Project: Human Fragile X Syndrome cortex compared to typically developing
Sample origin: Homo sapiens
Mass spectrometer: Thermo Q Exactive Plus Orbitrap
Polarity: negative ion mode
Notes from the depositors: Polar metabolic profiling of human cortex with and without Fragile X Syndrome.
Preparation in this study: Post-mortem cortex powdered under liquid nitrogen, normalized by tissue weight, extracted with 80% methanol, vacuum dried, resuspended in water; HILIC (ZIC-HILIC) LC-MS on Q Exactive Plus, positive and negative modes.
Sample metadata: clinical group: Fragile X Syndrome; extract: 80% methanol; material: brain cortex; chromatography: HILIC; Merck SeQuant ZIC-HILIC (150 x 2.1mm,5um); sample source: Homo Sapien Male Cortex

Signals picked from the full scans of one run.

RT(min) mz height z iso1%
8.51 359.043 4.0e6 1 13
8.53 174.016 8.5e5 - -
8.53 351.057 5.3e5 1 13
8.58 89.023 1.0e7 - -
8.58 88.039 4.5e6 - -
8.58 115.002 3.9e6 1 6
8.58 93.033 1.3e6 - -
8.58 431.091 1.2e6 1 15
8.60 112.039 9.0e5 - -
8.60 350.073 8.7e5 1 15
8.60 174.031 6.7e5 - -
8.60 106.040 4.6e5 - -
8.65 96.968 1.4e6 - -
8.65 93.033 1.3e6 - -
8.65 174.031 1.3e6 - -
8.65 127.050 1.0e6 - -
8.65 382.100 4.4e5 - -
8.67 104.034 7.0e5 - -
8.69 112.050 2.1e6 - -
8.69 106.040 3.8e5 - -
8.70 306.077 1.3e7 1 11
8.72 78.958 1.7e6 - -
8.72 272.089 4.0e5 - -
8.74 112.039 2.1e6 - -
8.74 110.984 3.8e5 - -
8.76 88.039 8.9e6 - -
8.76 130.086 1.5e6 - -
8.79 112.050 1.8e6 - -
8.79 174.064 6.2e5 - -
8.79 521.133 3.7e5 - -
8.81 131.053 1.4e6 - -
8.81 174.115 6.7e5 - -
8.84 214.048 2.3e7 1 6
8.84 102.055 8.2e6 1 5
8.84 104.034 1.1e6 - -
8.84 244.059 5.6e5 - -
8.84 168.027 5.1e5 - -
8.86 174.040 3.5e8 1 7
8.86 146.045 5.9e7 1 5
8.86 130.050 2.5e7 - -
8.86 88.039 9.2e6 - -
8.86 132.029 5.8e6 - -
8.86 96.968 1.8e6 - -
8.86 182.058 1.4e6 - -
8.86 93.033 1.2e6 - -
8.88 89.023 1.1e7 - -
8.88 128.034 1.0e7 - -
8.88 156.029 4.3e6 1 7
8.88 157.122 9.2e5 - -
8.88 74.023 7.6e5 - -
8.91 114.018 7.2e6 - -
8.91 115.002 3.2e6 - -
8.91 112.039 2.5e6 1 7
8.91 175.037 1.5e6 - -
8.91 104.034 1.0e6 - -
8.93 116.070 7.5e5 - -
8.93 129.037 6.1e5 - -
8.93 174.115 6.0e5 - -
8.93 148.049 5.0e5 - -
8.95 112.050 1.7e6 - -
8.95 131.053 1.5e6 1 12
8.95 89.042 3.6e5 - -
8.98 93.033 1.3e6 - -
8.98 558.065 8.7e5 1 19
8.98 173.965 7.3e5 - -
9.00 94.979 1.8e6 - -
9.00 300.049 4.7e5 - -
9.00 676.093 4.2e5 - -
9.02 131.081 6.0e5 - -
9.02 371.071 4.9e5 - -
9.05 117.018 9.7e5 - -
9.05 174.059 3.6e5 - -
9.07 89.023 1.1e7 - -
9.07 112.050 1.4e6 - -
9.09 239.115 7.1e6 1 11
9.09 93.033 1.4e6 - -
9.09 426.022 1.3e6 1 11
9.09 133.032 6.7e5 - -
9.12 94.979 2.3e6 - -
9.12 171.006 2.1e6 1 7
9.14 73.028 4.2e5 - -
9.17 132.029 1.6e7 1 5
9.17 487.100 3.6e5 1 17
9.19 89.023 1.1e7 - -
9.19 112.050 1.7e6 - -
9.21 606.075 1.2e6 1 20
9.21 116.070 5.9e5 - -
9.22 273.038 3.5e6 1 9
9.22 274.105 6.3e5 1 16
9.24 157.122 8.5e5 - -
9.24 230.114 4.6e5 - -
9.24 261.038 4.0e5 1 10
9.29 102.055 7.2e5 - -
9.29 78.958 6.9e5 - -
9.29 140.011 5.2e5 - -
9.29 133.013 4.7e5 - -
9.31 117.018 6.6e6 1 4
9.31 73.028 8.1e5 - -
9.36 89.023 9.9e6 - -
9.36 147.029 1.9e6 1 5
